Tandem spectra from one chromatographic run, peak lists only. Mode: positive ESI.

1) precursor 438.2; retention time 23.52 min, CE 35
127.1 0.07, 145.1 0.52, 187.2 0.03, 231.1 0.04, 339.0 0.06, 357.0 0.26, 375.0 0.32, 392.9 1.00, 394.2 0.03, 420.2 0.05

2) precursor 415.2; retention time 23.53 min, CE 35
167.1 0.01, 227.1 0.03, 329.3 0.06, 353.2 0.02, 371.3 1.00, 397.2 0.03

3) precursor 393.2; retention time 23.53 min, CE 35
127.1 0.20, 145.1 0.57, 348.4 0.26, 349.1 0.28, 357.5 0.17, 362.4 0.15, 369.6 0.17, 375.5 0.39, 376.2 1.00, 385.1 0.42

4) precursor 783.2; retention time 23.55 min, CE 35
255.2 1.00, 256.2 0.11, 260.1 0.07, 299.1 0.02, 335.0 0.03, 353.1 0.20, 354.2 0.03, 431.1 0.28, 432.2 0.05, 607.2 0.02

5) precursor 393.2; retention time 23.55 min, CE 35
127.0 0.26, 145.0 0.84, 187.2 0.04, 231.1 0.08, 339.1 0.10, 356.4 0.03, 357.1 0.39, 361.2 0.04, 375.0 1.00, 384.2 0.04

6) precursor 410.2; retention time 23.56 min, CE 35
144.9 0.02, 238.1 0.01, 239.0 0.02, 357.2 0.03, 365.0 0.02, 375.0 0.05, 378.1 0.03, 392.2 0.13, 393.0 1.00, 401.1 0.01

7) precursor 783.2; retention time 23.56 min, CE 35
255.1 1.00, 256.1 0.62, 260.1 0.08, 261.1 0.05, 335.1 0.03, 336.1 0.02, 353.1 0.20, 354.1 0.13, 431.1 0.21, 432.2 0.24

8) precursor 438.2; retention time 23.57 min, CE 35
127.1 0.07, 145.0 0.56, 295.0 0.05, 339.1 0.07, 357.1 0.30, 375.0 0.33, 392.3 0.17, 393.0 1.00, 403.1 0.07, 420.3 0.13

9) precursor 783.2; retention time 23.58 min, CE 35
255.1 1.00, 256.1 0.11, 260.2 0.07, 299.1 0.02, 335.1 0.03, 353.1 0.21, 354.2 0.01, 431.1 0.24, 432.2 0.03, 607.3 0.02

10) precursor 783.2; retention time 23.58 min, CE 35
255.2 1.00, 256.2 0.55, 260.1 0.08, 261.2 0.04, 335.1 0.03, 336.1 0.02, 353.1 0.18, 354.2 0.13, 431.1 0.19, 432.2 0.24

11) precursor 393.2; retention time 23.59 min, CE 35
127.1 0.23, 145.0 0.89, 149.1 0.10, 231.1 0.09, 339.1 0.10, 357.0 0.44, 361.3 0.07, 374.5 0.22, 375.2 1.00, 383.9 0.07

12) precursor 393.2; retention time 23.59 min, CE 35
145.0 0.10, 231.0 0.17, 233.1 0.05, 249.0 0.23, 307.3 0.06, 331.1 0.04, 349.2 0.08, 359.1 0.05, 375.8 0.04, 376.8 1.00

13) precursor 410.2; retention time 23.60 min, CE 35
127.1 0.03, 374.4 0.04, 375.1 0.06, 378.1 0.06, 387.8 0.03, 391.3 0.04, 392.3 0.12, 393.0 1.00, 394.0 0.04, 401.0 0.04

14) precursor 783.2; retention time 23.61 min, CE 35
255.1 1.00, 256.2 0.14, 260.2 0.06, 261.3 0.01, 299.1 0.02, 335.1 0.02, 353.1 0.20, 354.2 0.03, 431.1 0.22, 432.1 0.05

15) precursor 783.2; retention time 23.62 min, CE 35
255.1 1.00, 256.2 0.59, 260.2 0.07, 261.2 0.04, 335.0 0.03, 353.1 0.22, 354.2 0.16, 431.1 0.21, 432.2 0.21, 608.2 0.02

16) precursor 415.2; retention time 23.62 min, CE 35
149.1 0.29, 167.0 0.42, 213.1 0.15, 231.1 0.12, 257.2 0.21, 275.3 0.16, 361.1 0.13, 371.2 0.93, 379.2 0.20, 397.1 1.00

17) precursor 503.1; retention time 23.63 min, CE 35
255.2 1.00, 417.1 0.01, 459.1 0.01

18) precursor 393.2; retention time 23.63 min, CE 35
127.1 0.15, 145.1 0.63, 149.1 0.20, 231.1 0.11, 339.2 0.11, 357.2 0.29, 361.3 0.17, 374.4 0.23, 375.2 1.00, 383.9 0.15

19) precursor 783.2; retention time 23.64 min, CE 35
255.1 1.00, 256.2 0.14, 260.2 0.06, 261.2 0.02, 299.1 0.02, 335.1 0.03, 353.1 0.21, 354.2 0.02, 431.2 0.26, 432.2 0.05

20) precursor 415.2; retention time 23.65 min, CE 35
121.1 0.11, 149.2 0.24, 167.1 0.42, 213.1 0.13, 231.0 0.14, 257.2 0.27, 275.1 0.15, 371.3 0.51, 379.1 0.20, 397.2 1.00

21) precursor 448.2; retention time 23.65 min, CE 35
369.1 0.03, 378.4 0.02, 379.2 0.07, 387.1 0.03, 396.5 0.03, 397.2 0.04, 414.6 0.19, 415.3 0.73, 431.8 0.11, 432.7 1.00

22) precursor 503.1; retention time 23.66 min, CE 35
255.2 1.00, 417.1 0.01, 459.2 0.01

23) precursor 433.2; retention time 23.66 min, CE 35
216.2 0.04, 218.2 0.04, 289.0 0.06, 329.3 0.44, 351.2 0.04, 388.3 0.16, 389.3 1.00, 414.5 0.10, 415.2 0.38, 424.1 0.07

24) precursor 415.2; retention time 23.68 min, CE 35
149.1 0.37, 167.1 0.58, 213.1 0.20, 231.0 0.21, 233.1 0.21, 257.2 0.33, 275.2 0.25, 371.2 0.55, 379.1 0.23, 397.2 1.00

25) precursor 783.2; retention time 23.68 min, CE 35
255.1 1.00, 260.2 0.07, 271.1 0.02, 273.2 0.01, 299.2 0.03, 335.1 0.03, 352.6 0.02, 353.2 0.20, 431.2 0.25, 607.3 0.02

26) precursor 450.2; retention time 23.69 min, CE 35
368.6 0.03, 378.9 0.06, 386.9 0.03, 397.1 0.13, 406.4 0.02, 414.3 0.13, 415.0 1.00, 432.3 0.33, 432.9 0.59, 441.0 0.02

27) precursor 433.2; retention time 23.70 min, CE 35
288.9 0.07, 329.3 0.54, 387.2 0.10, 388.8 0.44, 389.4 1.00, 397.2 0.06, 414.5 0.13, 415.2 0.63, 417.5 0.07, 424.4 0.20

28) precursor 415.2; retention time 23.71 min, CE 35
121.1 0.19, 149.0 0.43, 167.1 0.45, 213.1 0.21, 231.1 0.44, 257.2 0.29, 275.1 0.19, 371.3 0.44, 379.3 0.17, 397.1 1.00

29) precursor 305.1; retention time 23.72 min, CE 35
152.1 0.08, 164.0 0.16, 170.0 0.06, 182.1 0.13, 287.1 1.00

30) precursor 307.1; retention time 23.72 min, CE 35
153.1 0.07, 164.2 0.01, 165.1 0.15, 171.2 0.05, 183.1 0.12, 289.1 1.00

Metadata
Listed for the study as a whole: Medicago truncatula, blank sample
Acquired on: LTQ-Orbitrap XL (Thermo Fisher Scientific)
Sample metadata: organism: Medicago truncatula; treatment: 15N-labeled; cultivar: Jemalong A17; tissue: shoot
Title: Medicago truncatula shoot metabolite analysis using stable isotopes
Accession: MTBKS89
